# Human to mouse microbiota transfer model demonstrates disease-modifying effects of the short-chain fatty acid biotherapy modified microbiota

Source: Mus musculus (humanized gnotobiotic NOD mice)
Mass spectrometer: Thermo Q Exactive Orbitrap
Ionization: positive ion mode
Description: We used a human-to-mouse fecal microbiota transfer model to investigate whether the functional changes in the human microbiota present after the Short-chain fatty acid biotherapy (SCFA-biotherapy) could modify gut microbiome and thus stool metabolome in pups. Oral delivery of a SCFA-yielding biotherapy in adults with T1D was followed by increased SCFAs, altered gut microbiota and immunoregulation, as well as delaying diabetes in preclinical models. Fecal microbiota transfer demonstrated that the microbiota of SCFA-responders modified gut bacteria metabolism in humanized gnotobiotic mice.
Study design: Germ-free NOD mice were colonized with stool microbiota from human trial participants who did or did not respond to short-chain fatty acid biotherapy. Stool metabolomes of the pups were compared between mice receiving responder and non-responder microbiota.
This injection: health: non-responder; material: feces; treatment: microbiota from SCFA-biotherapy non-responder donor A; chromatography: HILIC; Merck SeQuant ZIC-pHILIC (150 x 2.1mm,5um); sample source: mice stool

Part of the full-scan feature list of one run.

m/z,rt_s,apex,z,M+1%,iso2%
401.192,689,1.6e6,-,-,-
321.145,689,1.4e6,-,-,-
514.251,689,1.3e6,-,-,-
411.177,689,1.2e6,-,-,-
185.043,689,1.1e6,-,-,-
193.132,689,1.1e6,-,-,-
434.166,690,3.7e6,-,-,-
249.124,690,2.2e6,-,-,-
334.150,690,1.3e6,-,-,-
283.128,691,3.5e6,-,-,-
219.087,691,2.6e6,-,-,-
180.077,691,1.4e6,-,-,-
210.113,691,1.4e6,-,-,-
396.129,691,1.3e6,-,-,-
221.113,691,1.1e6,-,-,-
394.170,691,1.0e6,-,-,-
380.156,691,3.3e6,-,-,-
240.098,691,2.2e6,-,-,-
231.134,691,1.3e6,-,-,-
371.160,692,2.2e6,-,-,-
276.144,693,5.4e6,-,-,-
241.082,693,1.2e6,-,-,-
315.118,694,3.0e6,-,-,-
158.045,694,2.7e6,-,-,-
317.135,694,1.4e6,-,-,-
329.171,694,1.4e6,-,-,-
173.056,694,1.2e6,-,-,-
197.054,695,2.5e6,-,-,-
138.055,695,2.5e6,-,-,-
277.139,695,2.3e6,-,-,-
178.108,695,2.0e6,-,-,-
237.087,695,1.2e6,-,-,-
225.087,696,2.3e6,-,-,-
207.087,696,2.2e6,-,-,-
140.082,696,2.1e6,-,-,-
239.090,696,1.2e6,-,-,-
341.263,696,1.2e6,-,-,-
320.163,697,3.2e6,-,-,-
295.166,697,2.4e6,-,-,-
199.064,697,1.0e6,-,-,-
329.134,697,1.0e6,-,-,-
402.271,697,1.0e6,-,-,-
293.114,698,2.6e6,-,-,-
127.039,698,2.0e6,-,-,-
357.250,698,1.9e6,-,-,-
176.129,698,1.9e6,-,-,-
153.055,698,1.7e6,-,-,-
163.116,698,1.4e6,-,-,-
197.093,699,4.7e6,1,21,-
211.106,699,3.0e6,-,-,-
171.066,699,1.6e6,-,-,-
240.123,700,3.3e6,-,-,-
217.069,700,1.8e6,-,-,-
205.138,700,1.5e6,-,-,-
404.155,700,1.1e6,-,-,-
385.172,701,1.1e6,-,-,-
414.203,702,3.4e6,-,-,-
417.201,702,1.5e6,-,-,-
191.129,702,1.5e6,-,-,-
203.140,702,1.2e6,-,-,-
291.133,703,1.6e6,-,-,-
314.144,703,1.3e6,-,-,-
388.161,703,1.2e6,-,-,-
214.119,703,1.2e6,-,-,-
180.102,703,1.2e6,-,-,-
259.093,703,1.1e6,-,-,-
362.144,704,1.8e6,-,-,-
413.192,704,1.6e6,-,-,-
375.140,704,1.2e6,-,-,-
339.119,704,1.0e6,-,-,-
222.134,705,4.1e6,-,-,-
434.228,705,1.5e6,-,-,-
380.197,705,1.0e6,-,-,-
306.119,706,3.5e6,-,-,-
418.230,706,1.5e6,-,-,-
342.080,706,1.0e6,-,-,-
264.109,707,5.0e6,-,-,-
213.088,707,2.2e6,-,-,-
271.093,707,1.6e6,-,-,-
316.138,708,1.7e6,-,-,-
127.050,709,4.0e6,-,-,-
346.111,709,2.4e6,-,-,-
379.199,710,4.1e6,-,-,-
331.162,710,4.0e6,-,-,-
227.114,710,1.6e6,-,-,-
333.166,710,1.2e6,-,-,-
360.142,710,1.1e6,-,-,-
214.108,711,3.1e6,-,-,-
266.076,711,2.1e6,-,-,-
306.149,711,2.0e6,-,-,-
310.177,711,1.6e6,-,-,-
192.124,711,1.4e6,-,-,-
112.051,712,3.7e6,-,-,-
351.176,712,1.5e6,-,-,-
446.262,712,1.5e6,-,-,-
289.207,712,2.3e6,-,-,-
373.160,712,1.0e6,-,-,-
202.119,713,3.1e6,-,-,-
184.072,713,2.4e6,-,-,-
272.149,713,2.2e6,-,-,-
